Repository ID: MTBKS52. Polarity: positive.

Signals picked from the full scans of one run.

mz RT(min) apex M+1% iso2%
482.229 4.42 2.1e2 35 -
1159.300 4.43 9.8e1 - -
536.131 4.45 3.6e3 28 -
517.125 4.45 2.3e2 - -
1603.397 4.45 1.4e2 93 -
609.170 4.46 3.4e2 36 -
634.048 4.46 9.7e1 64 -
1122.171 4.46 9.7e1 83 -
557.120 4.46 1.4e2 34 -
480.218 4.47 1.9e2 - -
581.141 4.49 2.7e2 30 -
579.159 4.49 2.0e2 33 -
736.723 4.49 9.5e1 133 -
653.120 4.52 1.7e2 34 -
336.188 4.52 1.2e2 20 -
682.118 4.52 9.3e1 - -
683.131 4.53 1.9e3 30 11
332.191 4.53 6.2e2 25 -
565.141 4.54 2.1e3 33 9
279.164 4.55 1.5e2 - -
433.104 4.56 6.3e2 23 -
346.204 4.57 6.8e2 30 -
609.168 4.57 3.0e2 34 -
350.205 4.57 1.3e2 - -
639.144 4.63 9.3e2 30 -
369.113 4.64 1.3e2 - -
669.148 4.65 6.3e3 31 10
1337.304 4.65 2.7e2 71 -
323.126 4.65 1.3e2 - -
668.147 4.65 1.2e2 - -
503.181 4.66 5.1e2 29 7
593.137 4.66 1.5e2 35 -
701.149 4.67 1.2e2 51 -
915.221 4.69 2.0e2 - -
447.105 4.70 3.4e3 - -
448.122 4.70 1.4e3 - -
429.109 4.70 7.1e2 24 -
332.192 4.70 1.0e2 - -
469.103 4.71 1.6e2 - -
463.117 4.72 3.0e2 - -
463.111 4.73 2.8e2 - -
639.179 4.73 2.8e2 - -
450.104 4.74 1.7e2 - -
655.180 4.74 1.1e2 - -
479.111 4.76 9.1e1 - -
801.211 4.85 4.3e3 37 13
499.114 4.85 1.2e2 - -
975.238 4.85 2.9e2 46 18
477.119 4.86 3.6e3 38 -
741.189 4.86 1.9e3 41 12
459.120 4.86 4.2e2 27 -
493.126 4.87 5.6e2 - -
331.075 4.87 5.5e2 19 -
771.195 4.88 7.2e3 37 13
565.145 4.88 6.2e2 31 -
793.180 4.89 8.8e1 - -
360.219 4.91 8.0e2 25 -
655.176 4.91 6.4e2 36 -
347.069 4.91 1.8e2 - -
364.216 4.91 1.8e2 28 -
509.124 4.91 1.1e2 21 -
385.122 4.92 1.1e2 - -
509.115 4.93 1.0e2 - -
515.143 4.95 6.1e2 32 -
567.166 4.97 1.2e2 31 -
671.180 5.00 2.1e2 34 -
595.156 5.01 8.2e2 29 9
510.224 5.02 9.3e1 - -
569.311 5.03 9.9e1 - -
639.179 5.04 7.3e2 35 11
360.223 5.04 3.8e2 26 -
569.304 5.04 1.1e2 - -
609.173 5.06 2.0e2 - -
655.177 5.06 1.8e2 34 -
577.143 5.09 1.2e3 32 -
347.071 5.09 1.3e2 - -
509.122 5.09 1.1e2 - -
625.167 5.12 7.8e2 37 -
755.155 5.12 6.3e2 39 12
741.189 5.12 2.4e2 43 -
569.177 5.13 1.5e2 33 -
787.184 5.14 1.1e2 35 -
801.212 5.16 9.4e1 - -
771.200 5.17 3.0e2 41 16
477.275 5.20 1.8e2 34 -
315.229 5.20 1.3e2 28 -
297.215 5.22 1.6e2 - -
859.179 5.26 2.2e2 47 -
493.108 5.29 4.5e3 - -
494.120 5.29 1.9e3 - -
985.246 5.29 1.7e3 51 18
495.133 5.29 5.8e2 - -
1038.158 5.29 1.4e2 81 -
588.072 5.29 8.8e1 - -
331.076 5.30 1.2e2 - -
492.119 5.31 1.6e2 - -
955.236 5.32 9.3e1 63 -
214.175 5.33 2.8e2 - -
463.114 5.34 5.9e2 30 -
845.194 5.34 1.7e2 44 -
393.186 5.34 9.3e1 - -
771.206 5.45 1.1e2 - -
659.188 5.46 1.6e2 - -
741.188 5.49 2.6e2 50 19
744.197 5.50 1.3e2 - -
831.214 5.51 8.0e2 41 14
493.124 5.51 8.0e2 27 -
745.185 5.51 2.2e2 - -
746.200 5.51 8.9e1 - -
714.193 5.52 9.7e1 - -
331.079 5.52 9.5e1 - -
719.205 5.53 2.9e3 37 12
689.193 5.53 1.1e3 35 11
515.143 5.53 9.2e2 26 -
754.241 5.53 4.5e2 36 17
759.199 5.54 3.6e2 39 16
715.182 5.56 1.2e2 45 -
801.208 5.56 2.8e2 - -
659.191 5.64 2.6e2 37 -
801.210 5.67 5.5e2 43 15
567.167 5.69 9.3e1 32 -
689.196 5.72 1.4e3 37 11
579.123 5.72 8.4e2 28 9
771.209 5.76 1.7e2 - -
411.030 5.78 1.3e2 - -
745.184 5.83 1.7e2 - -
775.194 5.89 4.1e2 46 16
237.952 5.89 9.5e1 14 -
477.225 5.90 1.2e2 - -
329.976 5.90 1.1e2 - -
139.036 5.90 1.0e2 - -
472.272 5.90 9.3e1 21 -
1461.633 5.91 1.7e2 - -
745.186 5.98 2.2e2 43 15
805.209 5.98 1.0e2 48 -
469.106 6.03 9.4e1 - -
699.180 6.05 2.1e2 48 -
775.194 6.05 6.0e2 42 14
689.196 6.12 2.0e2 35 -
629.122 6.12 1.8e2 35 -
689.197 6.28 1.8e2 - -
399.190 6.30 1.9e2 - -
430.123 6.30 1.3e2 - -
179.140 6.30 9.5e1 - -
683.348 6.31 1.2e2 31 -
481.306 6.32 2.7e2 32 -
301.246 6.32 1.8e2 26 -
714.277 6.32 1.2e2 58 -
399.195 6.34 1.5e2 - -
257.223 6.34 1.0e2 - -
729.195 6.49 9.4e1 - -
158.959 6.86 1.4e2 - -
331.073 7.05 6.8e2 - -
332.081 7.06 1.6e2 - -
527.147 7.09 1.6e2 33 -
275.196 7.14 3.5e2 22 -
351.209 7.14 3.3e2 24 -
293.207 7.14 2.2e2 25 -
710.361 7.14 1.0e2 - -
195.134 7.14 9.5e1 19 -
364.130 7.15 1.3e2 - -
364.126 7.15 1.4e2 - -
527.146 7.27 1.2e2 36 -
353.224 7.56 3.9e2 - -
295.222 7.56 2.2e2 - -
277.212 7.56 1.7e2 - -
714.389 7.57 1.4e2 73 -
195.136 7.58 1.4e2 - -
179.137 7.66 4.6e2 - -
598.307 7.66 2.3e2 59 -
482.225 7.67 3.5e2 - -
483.228 7.67 1.9e2 29 -
197.150 7.67 1.5e2 17 -
161.128 7.69 3.7e2 18 -
279.088 7.70 1.3e2 - -
238.062 7.70 1.5e2 - -
269.081 7.70 1.3e2 - -
111.016 8.11 1.0e2 - -
158.959 8.52 1.6e2 - -
404.201 9.06 2.6e2 27 -
795.321 9.06 2.0e2 55 -
432.231 9.07 2.0e2 - -
466.215 9.07 1.6e2 - -
387.169 9.08 1.2e3 31 6
409.154 9.08 4.5e2 26 7
105.068 9.08 1.6e2 13 -
121.062 9.08 1.2e2 - -
267.118 9.08 1.0e2 - -
418.217 9.10 2.6e2 - -
415.206 10.10 9.2e1 - -
337.233 10.11 9.9e1 - -
337.229 10.21 1.7e2 - -
346.288 10.25 1.0e2 - -
731.279 10.27 1.0e2 - -
659.352 10.27 1.6e2 - -
497.301 10.32 1.7e2 - -
699.342 10.32 4.9e2 36 14
367.142 10.33 1.1e2 45 -
353.261 10.35 4.2e2 24 -
730.272 10.35 1.7e2 - -
367.137 10.35 1.0e2 - -
694.389 10.36 2.0e2 - -
381.257 10.37 1.0e2 27 -
335.252 10.38 9.0e1 - -
518.314 10.51 6.5e2 31 -
520.269 10.51 1.5e2 - -
335.251 10.54 9.1e1 - -
699.344 10.59 3.4e2 38 16
353.263 10.61 2.9e2 - -
730.274 10.62 1.5e2 53 20
694.387 10.62 1.5e2 - -
476.271 10.70 1.8e2 28 -
519.318 10.75 1.4e2 - -
158.959 10.80 9.2e1 12 -
277.211 10.99 2.9e2 23 -
333.237 11.15 2.3e2 - -
478.284 11.24 8.1e2 28 7
479.285 11.24 2.4e2 23 -
520.325 11.29 2.4e3 34 -
542.311 11.29 1.4e2 - -
579.273 11.31 2.3e2 35 -
497.301 11.37 1.4e2 - -
537.294 11.38 4.3e2 33 10
353.262 11.38 3.7e2 26 -
522.277 11.39 3.7e2 31 -
523.276 11.42 9.2e1 - -
478.283 11.51 1.0e3 27 7
335.253 11.52 2.1e2 - -
542.312 11.54 1.4e2 - -
520.327 11.55 2.2e3 35 7
532.337 11.62 1.1e2 43 -
261.216 11.62 1.0e2 - -
537.294 11.63 6.1e2 29 8
353.262 11.63 5.0e2 25 -
261.221 11.63 1.1e2 - -
532.344 11.64 1.1e2 - -
579.280 11.65 9.6e1 - -
337.267 11.71 1.1e2 - -
279.228 11.77 1.0e2 - -
522.275 11.78 1.2e2 - -
496.329 11.89 1.3e2 - -
496.336 11.90 1.4e2 - -
528.403 12.02 1.3e2 - -
533.360 12.02 1.1e2 - -
489.333 12.04 1.9e2 30 -
313.233 12.06 2.6e2 23 -
484.380 12.06 1.9e2 30 -
445.307 12.07 3.8e2 25 -
440.353 12.07 2.0e2 28 -
291.252 12.07 9.0e1 - -
335.272 12.08 3.2e2 - -
396.328 12.08 1.5e2 23 -
423.326 12.08 1.2e2 - -
380.320 12.08 9.7e1 - -
401.281 12.08 6.0e2 27 -
357.255 12.08 5.5e2 22 -
379.300 12.08 2.0e2 - -
454.290 12.13 5.0e2 - -
371.272 12.15 1.3e2 - -
415.300 12.15 1.3e2 - -
455.291 12.16 1.4e2 - -
498.345 12.19 1.3e2 - -
496.328 12.20 1.7e3 32 -
518.311 12.22 1.1e2 - -
522.347 12.27 4.4e2 34 9
371.278 12.27 1.0e2 - -
522.348 12.56 3.4e2 30 -
473.338 12.71 1.1e2 38 -
429.315 12.79 1.4e2 - -
337.269 12.92 2.2e2 - -
531.265 12.92 9.1e1 - -
417.236 13.19 1.1e2 - -
337.268 13.22 2.4e2 25 -
311.252 13.50 7.3e2 25 5
965.519 13.52 1.0e2 55 -
505.246 13.54 4.0e2 29 -
447.242 13.55 2.3e2 24 -
465.254 13.55 2.9e2 25 -
539.184 13.55 1.6e2 - -
539.177 13.59 1.5e2 - -
447.249 13.61 1.5e2 - -
539.184 13.63 9.7e1 44 -
524.362 13.81 9.5e1 - -
279.226 14.17 5.6e2 26 -
335.145 14.17 2.3e2 - -
337.144 14.17 9.9e1 - -
733.438 14.24 2.2e2 48 -
531.394 14.24 1.8e2 30 8
633.404 14.32 1.0e2 35 -
311.252 14.38 1.2e2 - -
466.258 14.44 9.0e1 - -
447.243 14.47 3.3e2 29 -
465.253 14.49 3.4e2 - -
539.186 14.50 1.1e2 31 -
505.246 14.52 3.2e2 - -
541.192 14.56 9.3e1 - -
256.258 14.64 3.0e2 - -
659.276 14.68 2.2e2 - -
637.294 14.69 4.5e2 39 -
541.196 14.71 1.2e2 31 -
313.268 14.80 3.9e2 24 -
507.260 14.86 3.6e2 - -
282.272 14.89 6.3e2 25 -
337.163 15.03 1.6e2 24 48
112.012 15.17 4.0e2 - -
111.013 15.20 7.6e2 - -
143.958 15.20 1.3e2 - -
100.506 15.21 2.3e2 - -
184.983 15.22 1.2e2 - -
139.986 15.24 1.9e2 - -
536.510 15.25 9.5e1 - -
111.518 15.26 1.3e2 - -
141.979 15.31 1.0e2 - -
593.265 15.33 6.6e2 - -
559.122 15.33 1.5e2 52 -
538.520 15.36 9.0e1 - -
594.588 15.40 9.9e1 38 -
538.526 15.42 9.8e1 - -
606.587 15.52 9.2e1 - -
548.499 15.60 8.8e1 - -
538.523 15.61 1.2e2 - -
590.559 15.61 1.0e2 - -
550.522 15.62 1.2e2 45 -
566.555 15.68 1.3e2 - -
594.582 15.68 9.5e1 50 -
552.534 15.69 1.1e2 51 -
384.340 15.69 8.9e1 - -
406.322 15.69 4.6e2 31 6
338.336 15.69 2.6e2 25 -
540.539 15.69 9.3e1 - -
548.512 15.73 9.3e1 - -
576.532 15.74 9.7e1 - -
524.508 15.75 9.5e1 - -
618.583 15.75 8.8e1 - -
564.540 15.76 1.2e2 - -
566.559 15.79 1.2e2 - -
536.510 15.80 9.7e1 - -
552.540 15.80 1.3e2 - -
622.613 15.80 9.1e1 - -
395.213 15.81 1.3e2 - -
580.570 15.82 1.2e2 - -
590.554 15.82 1.1e2 46 -
540.538 15.82 9.1e1 - -
568.566 15.86 1.0e2 - -
564.538 15.86 1.3e2 - -
576.538 15.87 1.0e2 - -
566.555 15.90 1.4e2 - -
538.526 15.91 1.0e2 - -
604.569 15.92 1.1e2 - -
620.600 15.92 9.3e1 - -
554.554 15.94 1.0e2 - -
406.320 15.95 1.0e2 - -
578.554 15.96 1.3e2 - -
608.599 15.97 9.7e1 - -
284.286 15.98 6.8e2 22 -
618.586 15.98 1.0e2 - -
568.570 15.98 9.1e1 - -
590.562 15.99 9.8e1 - -
550.527 16.01 1.1e2 - -
580.568 16.02 1.3e2 48 -
594.583 16.02 1.1e2 - -
536.508 16.02 9.0e1 - -
250.176 16.03 1.5e2 - -
632.600 16.03 9.6e1 50 -
293.282 16.04 1.6e2 - -
310.285 16.05 2.0e3 - -
311.304 16.05 1.1e3 20 -
619.590 16.05 9.2e1 - -
222.142 16.06 1.3e2 - -
538.521 16.09 9.0e1 - -
592.569 16.10 1.3e2 50 -
606.585 16.11 1.3e2 - -
618.588 16.11 8.9e1 - -
578.555 16.12 1.4e2 - -
594.589 16.14 1.2e2 48 -
590.554 16.16 1.1e2 - -
648.631 16.17 9.4e1 - -
566.553 16.18 1.1e2 44 -
290.205 16.19 1.3e2 - -
310.307 16.19 1.2e2 26 -
578.549 16.19 1.1e2 - -
336.314 16.20 1.2e3 - -
319.292 16.20 3.1e2 22 -
582.584 16.21 1.1e2 - -
568.569 16.23 1.0e2 - -
406.325 16.23 8.9e1 - -
594.583 16.24 1.2e2 - -
620.598 16.24 1.2e2 - -
590.562 16.25 1.0e2 - -
633.135 16.28 1.1e2 - -
622.616 16.29 9.7e1 - -
226.950 16.30 1.0e2 - -
636.627 16.30 9.0e1 57 -
552.539 16.31 1.2e2 - -
606.588 16.32 1.1e2 53 -
566.558 16.35 1.2e2 - -
554.554 16.35 9.3e1 - -
604.561 16.35 9.1e1 - -
592.567 16.36 1.2e2 - -
552.532 16.38 9.9e1 52 -
